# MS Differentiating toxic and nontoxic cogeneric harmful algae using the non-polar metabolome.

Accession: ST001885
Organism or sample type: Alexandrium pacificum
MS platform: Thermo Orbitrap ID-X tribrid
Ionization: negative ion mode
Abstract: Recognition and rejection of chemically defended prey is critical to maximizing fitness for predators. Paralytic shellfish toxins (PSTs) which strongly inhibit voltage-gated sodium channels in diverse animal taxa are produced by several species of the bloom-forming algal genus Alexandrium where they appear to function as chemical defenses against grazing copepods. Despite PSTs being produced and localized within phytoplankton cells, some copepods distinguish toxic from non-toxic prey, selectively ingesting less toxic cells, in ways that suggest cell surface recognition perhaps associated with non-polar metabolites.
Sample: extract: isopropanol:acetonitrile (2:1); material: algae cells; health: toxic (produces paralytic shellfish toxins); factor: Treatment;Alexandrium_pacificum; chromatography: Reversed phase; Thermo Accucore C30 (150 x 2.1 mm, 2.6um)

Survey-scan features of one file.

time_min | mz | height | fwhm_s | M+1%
3.01 | 815.551 | 1.3e5 | 3 | -
3.01 | 577.520 | 1.2e5 | 15 | -
3.02 | 170.833 | 5.6e5 | 3 | -
3.02 | 197.808 | 5.2e5 | 3 | -
3.02 | 195.811 | 4.3e5 | 3 | -
3.02 | 940.513 | 3.3e5 | 4 | 51
3.02 | 741.495 | 2.8e5 | 6 | 59
3.02 | 629.455 | 2.1e5 | 4 | 53
3.03 | 851.495 | 6.3e5 | 3 | 44
3.03 | 539.506 | 3.4e5 | 7 | 39
3.03 | 905.471 | 1.3e5 | 4 | -
3.03 | 487.020 | 1.3e5 | 19 | -
3.04 | 383.353 | 7.1e5 | 6 | 30
3.04 | 811.467 | 3.8e5 | 4 | -
3.04 | 1051.255 | 1.7e5 | 3 | -
3.04 | 771.484 | 1.6e5 | 4 | -
3.04 | 919.689 | 1.3e5 | 7 | -
3.05 | 967.665 | 2.6e5 | 6 | 62
3.05 | 929.549 | 1.6e5 | 4 | -
3.05 | 620.534 | 1.6e5 | 10 | -
3.05 | 881.509 | 1.4e5 | 3 | -
3.06 | 846.574 | 4.4e5 | 3 | 43
3.06 | 897.570 | 4.1e5 | 7 | 53
3.07 | 931.689 | 6.1e5 | 4 | 54
3.07 | 821.493 | 2.1e5 | 7 | 69
3.07 | 837.585 | 2.1e5 | 3 | 58
3.07 | 802.548 | 1.7e5 | 3 | -
3.07 | 859.546 | 1.7e5 | 6 | 81
3.07 | 945.471 | 1.4e5 | 3 | -
3.08 | 781.478 | 6.3e5 | 4 | 42
3.08 | 764.436 | 5.0e5 | 3 | 40
3.08 | 505.333 | 4.0e5 | 3 | 25
3.08 | 619.530 | 3.1e5 | 8 | -
3.08 | 883.483 | 2.4e5 | 3 | 55
3.08 | 797.452 | 2.0e5 | 3 | -
3.08 | 823.569 | 1.5e5 | 8 | -
3.08 | 653.572 | 1.5e5 | 3 | -
3.08 | 654.539 | 1.3e5 | 8 | -
3.08 | 1072.520 | 1.2e5 | 3 | -
3.09 | 704.495 | 5.4e5 | 4 | 54
